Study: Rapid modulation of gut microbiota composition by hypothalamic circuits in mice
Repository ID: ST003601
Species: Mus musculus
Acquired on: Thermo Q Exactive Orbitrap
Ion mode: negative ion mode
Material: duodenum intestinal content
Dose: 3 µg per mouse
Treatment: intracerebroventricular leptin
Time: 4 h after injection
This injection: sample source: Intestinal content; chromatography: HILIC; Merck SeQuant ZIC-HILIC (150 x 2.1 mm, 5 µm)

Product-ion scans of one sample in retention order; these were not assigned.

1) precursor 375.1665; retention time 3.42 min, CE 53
375.1681,100 / 75.0091,65 / 91.9888,64 / 85.0303,41 / 71.0141,32 / 134.9269,28

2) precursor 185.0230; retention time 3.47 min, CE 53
68.9959,100 / 91.9927,41 / 63.0689,20 / 62.9185,19

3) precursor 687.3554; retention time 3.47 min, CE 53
79.9578,100 / 498.2899,72 / 80.9657,13 / 106.9821,9 / 124.0091,5

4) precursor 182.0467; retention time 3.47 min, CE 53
108.0467,100 / 138.0575,56 / 88.5369,23 / 149.4266,23 / 91.9907,20 / 54.6732,19 / 69.7565,18 / 52.2803,16

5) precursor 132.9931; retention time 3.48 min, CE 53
68.9958,100 / 91.9891,30 / 112.9875,16 / 96.8966,9

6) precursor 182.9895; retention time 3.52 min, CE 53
68.9958,100 / 112.9871,24

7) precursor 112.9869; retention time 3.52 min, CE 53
68.9958,100 / 112.9871,5

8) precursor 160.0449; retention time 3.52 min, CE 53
100.5158,100 / 64.0739,92 / 51.9912,91 / 72.0658,90 / 71.5077,89 / 50.7043,78

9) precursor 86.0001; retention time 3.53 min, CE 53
86.0002,100 / 68.0851,6 / 76.4448,6 / 55.4785,5

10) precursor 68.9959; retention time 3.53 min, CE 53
58.8702,100 / 54.4079,94

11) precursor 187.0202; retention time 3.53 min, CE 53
91.9904,100 / 172.9829,63 / 52.8621,61 / 68.3262,60

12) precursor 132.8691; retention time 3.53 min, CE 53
68.9958,100 / 132.8693,75 / 112.9872,11 / 68.7476,8 / 80.5590,8 / 102.6908,8 / 56.5704,7

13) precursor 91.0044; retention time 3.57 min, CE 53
58.7149,100 / 74.8798,98 / 75.0069,94 / 69.9348,94

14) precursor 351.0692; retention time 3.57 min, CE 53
128.0370,100 / 351.0713,74 / 84.0460,45 / 91.9914,32 / 126.0573,30 / 257.8749,28 / 111.0648,25 / 145.0580,25

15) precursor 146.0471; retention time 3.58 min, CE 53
74.0254,100 / 111.0185,61 / 59.0140,58 / 69.0098,56

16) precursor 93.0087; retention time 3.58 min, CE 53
93.0103,100 / 65.0146,66 / 65.9987,32 / 64.0067,30 / 54.0075,18

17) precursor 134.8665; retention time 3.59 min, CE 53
134.8667,100 / 89.0253,22 / 92.0262,14 / 91.9916,9

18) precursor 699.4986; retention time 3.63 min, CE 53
78.9594,100 / 283.2651,14 / 699.5023,12 / 152.9966,5 / 520.7214,5 / 239.1970,5 / 91.9892,5 / 476.0515,4 / 91.9941,4

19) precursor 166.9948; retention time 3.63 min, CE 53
68.9958,100 / 91.9918,61 / 92.5019,57 / 150.4805,53 / 52.8293,47 / 134.0263,47 / 72.1989,44 / 87.3881,44 / 64.3510,43 / 57.7060,40

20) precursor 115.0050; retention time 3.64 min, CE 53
91.9894,100 / 91.9944,76 / 54.0996,58 / 97.4545,48 / 55.9209,44

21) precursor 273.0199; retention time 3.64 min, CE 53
68.9959,100 / 91.9897,45 / 89.0251,33 / 94.8869,21 / 122.1052,21 / 116.9461,20 / 75.0378,20 / 56.0580,16

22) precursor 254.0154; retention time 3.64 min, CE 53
61.9884,100 / 91.9916,9 / 73.0766,8 / 72.9828,7

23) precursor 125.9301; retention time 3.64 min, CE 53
91.9919,100 / 125.9303,40 / 91.9869,30 / 104.0196,24 / 116.8558,24

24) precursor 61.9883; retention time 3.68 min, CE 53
61.9883,100

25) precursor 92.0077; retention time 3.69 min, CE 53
65.8789,100 / 55.3663,95 / 55.2970,84 / 74.7360,82

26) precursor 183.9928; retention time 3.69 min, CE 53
68.9959,100 / 69.9993,47 / 113.9902,27 / 112.9872,10 / 168.0187,4 / 67.0690,3

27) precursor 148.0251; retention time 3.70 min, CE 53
91.9928,100 / 140.6986,86 / 139.9677,80 / 70.2641,71 / 51.2348,64

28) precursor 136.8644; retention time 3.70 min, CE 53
136.8648,100 / 92.1339,22 / 58.8032,16

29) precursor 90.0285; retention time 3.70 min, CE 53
90.0286,100 / 63.9314,27 / 88.3755,26 / 71.8220,24 / 79.1654,24 / 75.5194,24 / 60.3052,23 / 50.0668,20 / 51.7519,19

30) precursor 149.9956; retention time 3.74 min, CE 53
149.9964,100 / 106.0061,37 / 66.6744,21 / 116.5130,21 / 89.7572,21 / 72.4627,19 / 76.5444,19 / 70.3698,19 / 82.3092,19 / 61.9596,17

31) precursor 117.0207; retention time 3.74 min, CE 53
73.0297,100 / 117.0209,24 / 99.0098,8 / 91.9921,6 / 108.9634,4

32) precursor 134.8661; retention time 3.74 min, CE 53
134.8668,100 / 89.0253,23 / 92.0265,8

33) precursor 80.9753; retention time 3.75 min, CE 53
60.3812,100 / 65.9225,91 / 73.5844,84 / 78.5835,83

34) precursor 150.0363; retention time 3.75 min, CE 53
91.9894,100 / 106.0055,73 / 105.1059,55

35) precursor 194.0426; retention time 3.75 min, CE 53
61.9884,100 / 91.9913,32 / 168.0394,10 / 105.1108,9 / 67.9058,8 / 70.0793,8

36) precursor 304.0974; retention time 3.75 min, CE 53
91.9918,100 / 235.0299,28 / 195.1212,27 / 266.9100,26 / 63.0786,21

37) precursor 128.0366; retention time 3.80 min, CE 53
128.0367,100 / 91.9899,35 / 103.6990,27 / 78.4054,25 / 91.9629,22 / 58.3315,22 / 53.5692,20

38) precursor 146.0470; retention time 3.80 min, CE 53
91.9945,100 / 74.0251,73 / 91.9881,70 / 58.9959,51

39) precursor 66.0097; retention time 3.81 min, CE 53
66.0098,100 / 60.8132,1 / 54.0248,1

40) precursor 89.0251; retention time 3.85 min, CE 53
89.0251,100 / 71.0141,3 / 87.0095,2

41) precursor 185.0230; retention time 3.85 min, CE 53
68.9959,100 / 114.9916,39 / 123.7116,27 / 111.5577,26 / 68.2944,24

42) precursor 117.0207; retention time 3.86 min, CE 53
91.9915,100 / 58.2324,54 / 54.3476,52 / 58.1312,50 / 80.7673,48 / 57.1274,47 / 51.5631,46

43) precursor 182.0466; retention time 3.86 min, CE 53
108.0470,100 / 126.8943,67 / 138.0579,66 / 91.9912,61

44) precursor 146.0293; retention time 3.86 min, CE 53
114.9752,100 / 80.9883,95 / 83.1114,94 / 123.9292,91 / 117.9207,89 / 68.9154,88 / 64.9319,87 / 65.9847,87 / 61.9352,82 / 102.0571,82

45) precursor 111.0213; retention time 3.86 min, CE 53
91.9893,100 / 95.4249,60 / 79.2680,55 / 89.3192,54 / 53.7768,51 / 61.4494,48 / 51.0226,44

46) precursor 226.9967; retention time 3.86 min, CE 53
91.9888,100 / 114.8443,79 / 91.9940,76 / 98.0761,67

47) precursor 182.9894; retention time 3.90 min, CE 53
68.9958,100 / 112.9871,23

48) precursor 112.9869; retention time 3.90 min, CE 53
68.9958,100 / 112.9869,4

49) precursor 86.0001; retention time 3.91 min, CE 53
86.0002,100 / 77.6706,7 / 60.7822,6 / 73.3240,6

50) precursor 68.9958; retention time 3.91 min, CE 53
52.3867,100 / 61.6233,79

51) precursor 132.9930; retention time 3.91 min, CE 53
68.9959,100 / 112.9869,16 / 91.9930,10

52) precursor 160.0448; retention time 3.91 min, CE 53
112.7054,100 / 68.7867,97 / 91.9931,94 / 101.3829,93 / 68.4034,87 / 71.2971,85 / 55.7441,85

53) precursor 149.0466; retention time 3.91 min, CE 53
91.9900,100 / 71.0142,89 / 59.0137,74 / 55.0188,68

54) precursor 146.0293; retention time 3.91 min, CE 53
115.1602,100 / 91.9926,100 / 129.0208,93 / 87.7076,86 / 66.6464,79 / 113.3277,75 / 109.8146,72

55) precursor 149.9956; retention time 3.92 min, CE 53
87.4706,100 / 54.4910,87 / 51.7063,80

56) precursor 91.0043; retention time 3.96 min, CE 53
88.3112,100

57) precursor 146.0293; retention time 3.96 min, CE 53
91.9884,100 / 91.9945,89 / 99.1466,35 / 59.4971,34 / 55.2422,34

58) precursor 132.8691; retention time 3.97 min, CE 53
68.9959,100 / 132.8692,72 / 91.9896,16 / 112.9874,11 / 80.9521,9

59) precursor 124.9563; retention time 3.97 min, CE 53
96.9612,100 / 91.9909,25 / 114.6466,13 / 79.9581,11 / 56.7732,10 / 50.5749,10

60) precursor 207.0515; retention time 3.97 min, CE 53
91.9890,100 / 90.3846,89 / 58.6847,88 / 159.5863,84 / 142.9665,83 / 68.8898,80

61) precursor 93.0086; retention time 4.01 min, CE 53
93.0105,100 / 65.0148,71 / 64.0069,27 / 71.1021,24 / 77.9738,19

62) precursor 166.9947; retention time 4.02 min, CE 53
68.9959,100 / 162.1910,29 / 84.0174,25 / 75.9042,23

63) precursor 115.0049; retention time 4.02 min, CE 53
91.9935,100 / 91.9874,55 / 68.9956,34 / 79.8888,21 / 52.9651,19

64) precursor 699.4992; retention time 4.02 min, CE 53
78.9595,100 / 91.9939,31 / 91.9875,19 / 283.2663,11 / 339.3353,9 / 163.1843,9 / 79.9228,8 / 83.0685,7 / 80.0559,7

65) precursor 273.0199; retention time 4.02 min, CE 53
68.9959,100 / 116.5437,34 / 154.1391,30 / 165.6104,29 / 89.0252,27 / 82.7061,27 / 60.6358,26 / 102.3738,26 / 70.5390,24 / 55.5943,24

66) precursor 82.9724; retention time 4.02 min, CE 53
59.3002,100 / 53.0752,100 / 61.5023,84 / 52.5677,82

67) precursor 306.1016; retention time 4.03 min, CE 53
79.9580,100 / 91.9920,46 / 80.9660,17 / 78.0148,15

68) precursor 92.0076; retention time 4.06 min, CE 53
88.4142,100 / 79.0329,82 / 88.3368,81 / 62.4231,79

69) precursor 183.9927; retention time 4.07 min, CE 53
68.9959,100 / 69.9993,40 / 113.9905,17 / 112.9873,9

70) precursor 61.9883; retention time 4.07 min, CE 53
61.9883,100

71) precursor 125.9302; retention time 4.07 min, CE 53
91.9892,100 / 125.9301,66 / 111.1579,37 / 120.7775,36 / 110.7805,33 / 92.4046,32 / 122.2445,31 / 109.8197,31 / 65.2310,29 / 59.7548,29

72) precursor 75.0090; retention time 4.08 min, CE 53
75.0092,100 / 57.4461,27

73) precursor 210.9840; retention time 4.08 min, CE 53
91.9920,100 / 188.8339,61 / 131.0621,57 / 50.9090,51

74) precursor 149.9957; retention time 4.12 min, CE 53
149.9959,100 / 106.0061,66 / 79.7189,32 / 63.0007,32 / 85.5853,30 / 52.7303,29 / 65.5017,28 / 58.6996,28

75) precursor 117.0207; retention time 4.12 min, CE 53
73.0298,100 / 117.0207,23 / 99.0100,8 / 83.9053,5 / 92.1030,5 / 64.8977,4

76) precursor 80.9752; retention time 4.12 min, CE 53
52.7939,100 / 78.3521,92 / 73.7764,91

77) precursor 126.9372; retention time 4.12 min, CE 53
82.9464,100 / 91.9910,24 / 84.1094,12

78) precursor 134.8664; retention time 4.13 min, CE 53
134.8668,100 / 92.0267,27 / 89.0255,27 / 51.0507,11

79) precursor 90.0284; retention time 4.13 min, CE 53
90.0287,100 / 87.2789,28 / 55.0142,23

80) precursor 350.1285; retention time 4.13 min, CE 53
79.9579,100 / 124.0087,46 / 91.9888,31 / 174.9721,26 / 132.1383,24

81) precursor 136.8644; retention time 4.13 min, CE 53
136.8644,100 / 91.2479,53 / 74.4312,51 / 58.1470,48 / 81.3877,47 / 63.8120,47 / 52.5384,46

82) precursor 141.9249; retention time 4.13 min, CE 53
91.9901,100 / 99.9268,88 / 100.9121,59 / 139.0791,55 / 106.0174,52 / 53.9342,51

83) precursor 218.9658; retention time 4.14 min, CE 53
68.9959,100 / 91.9929,81 / 137.0568,69 / 95.8564,50

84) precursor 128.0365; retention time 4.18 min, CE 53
91.9895,100 / 128.0367,78 / 91.9952,57 / 51.0716,20

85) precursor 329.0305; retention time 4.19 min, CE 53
79.9578,100 / 91.9896,36 / 124.0087,30 / 227.9109,15

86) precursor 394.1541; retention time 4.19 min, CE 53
79.9578,100 / 124.0092,56 / 91.9897,19 / 234.8725,16 / 260.7380,15 / 175.2037,15

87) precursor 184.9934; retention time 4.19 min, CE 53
68.9959,100 / 141.5580,36 / 164.1827,34 / 128.6504,33 / 116.4376,33

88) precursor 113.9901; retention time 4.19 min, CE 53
68.9958,100 / 94.9615,72 / 63.3141,71 / 69.9991,69 / 87.8442,66 / 78.7882,65 / 108.1835,64 / 74.6270,61 / 83.6678,59

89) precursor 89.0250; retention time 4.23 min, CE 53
89.0252,100 / 87.0095,2 / 71.0141,2 / 84.0421,1 / 54.9538,1 / 70.0811,1

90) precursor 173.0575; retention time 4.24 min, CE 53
86.7297,100 / 129.7631,95 / 121.2178,92 / 150.7588,90 / 130.6527,88 / 95.5012,83 / 55.1078,71

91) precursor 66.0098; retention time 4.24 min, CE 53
66.0098,100 / 65.3596,2

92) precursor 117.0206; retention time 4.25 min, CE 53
62.4019,100 / 50.8082,86 / 59.2418,86 / 63.9534,82

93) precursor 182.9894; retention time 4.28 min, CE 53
68.9959,100 / 112.9871,25

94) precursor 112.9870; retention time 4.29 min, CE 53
68.9958,100

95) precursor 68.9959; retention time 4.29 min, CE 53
57.8322,100 / 63.4514,88

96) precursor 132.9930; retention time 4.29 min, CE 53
68.9958,100 / 112.9871,8 / 61.0945,8

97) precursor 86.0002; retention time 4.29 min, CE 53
86.0002,100 / 77.9093,10 / 71.7033,10 / 51.6052,10 / 74.0547,9 / 50.8218,8 / 53.3763,8

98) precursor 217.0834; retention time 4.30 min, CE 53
101.0732,100 / 113.0736,81 / 91.9937,51 / 58.0297,48 / 191.8860,46 / 178.0897,44 / 134.1425,44 / 135.9649,42 / 152.9807,39

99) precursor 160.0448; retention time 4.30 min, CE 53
83.6311,100 / 121.8432,98 / 107.3889,95 / 125.2702,95 / 91.9907,94 / 98.0432,86 / 124.4960,84 / 61.3704,82 / 65.3444,81 / 54.5568,78

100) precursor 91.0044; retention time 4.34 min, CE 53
65.6885,100 / 65.6841,95 / 60.0042,84 / 50.6708,78

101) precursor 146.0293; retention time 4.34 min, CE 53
91.9932,100 / 91.9881,71 / 140.0773,62 / 140.6340,60 / 82.2343,58 / 60.4088,57 / 54.8277,55 / 63.2491,54 / 63.8532,51

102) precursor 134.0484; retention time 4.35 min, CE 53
91.9896,100 / 134.0484,48 / 59.9020,23 / 86.0273,22

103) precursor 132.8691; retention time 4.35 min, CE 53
68.9958,100 / 132.8693,38 / 112.9871,17 / 54.9541,12 / 76.0677,11 / 100.9454,11

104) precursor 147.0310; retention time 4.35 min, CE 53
91.9926,100 / 86.7210,66 / 51.2145,61 / 54.9371,57 / 59.8829,51 / 50.6112,47

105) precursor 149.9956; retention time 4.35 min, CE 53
80.9280,100 / 60.0451,99 / 86.1052,94 / 53.0226,83 / 50.0257,81

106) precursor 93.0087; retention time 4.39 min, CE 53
65.0147,100 / 93.0106,74 / 64.0069,33

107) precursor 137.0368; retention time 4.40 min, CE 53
93.0468,100 / 121.1566,15 / 124.3707,15 / 85.7334,15 / 60.0884,14 / 82.2480,14 / 56.7807,14 / 72.5616,13 / 74.2299,13 / 71.5847,12

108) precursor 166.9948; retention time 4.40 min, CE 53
91.9903,100 / 68.9959,75 / 140.8514,26 / 107.0235,24 / 121.9370,24 / 148.9046,23

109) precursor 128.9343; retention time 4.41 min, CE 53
84.9436,100 / 69.0333,46 / 81.0197,38 / 66.0500,37 / 51.0005,33

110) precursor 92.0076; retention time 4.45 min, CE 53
71.5228,100 / 62.5084,96 / 55.7270,82

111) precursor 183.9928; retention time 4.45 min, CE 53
68.9958,100 / 69.9992,53 / 113.9906,23 / 91.9895,13 / 112.9868,10 / 97.9109,4 / 123.0530,4 / 166.8915,4

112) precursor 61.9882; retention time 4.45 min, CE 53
61.9884,100

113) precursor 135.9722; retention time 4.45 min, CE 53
93.0297,100 / 135.9723,80 / 66.0178,36 / 92.0264,31 / 93.0235,28 / 65.0145,21 / 80.9656,15 / 91.9902,13 / 66.0095,9 / 67.0131,8

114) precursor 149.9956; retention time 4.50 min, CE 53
149.9958,100 / 106.0060,48 / 91.9887,29 / 98.9829,26 / 77.8812,25

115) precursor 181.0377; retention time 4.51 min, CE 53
92.0262,100 / 135.0326,72 / 65.0145,38 / 91.9900,14 / 66.0097,10 / 133.0172,6 / 76.9707,4 / 79.9578,3

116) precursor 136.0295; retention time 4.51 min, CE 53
93.0297,100 / 92.0262,35 / 65.0145,31 / 66.0178,28 / 93.0233,23 / 66.0094,13 / 67.0133,8 / 134.0211,6 / 107.0331,5 / 67.0069,5

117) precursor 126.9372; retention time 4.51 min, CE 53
91.9916,100 / 82.9466,73 / 120.8922,15 / 61.9962,13 / 87.8778,13

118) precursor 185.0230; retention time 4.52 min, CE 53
68.9958,100 / 91.9893,64 / 80.7442,53 / 94.4299,49 / 143.2948,47 / 92.8419,39
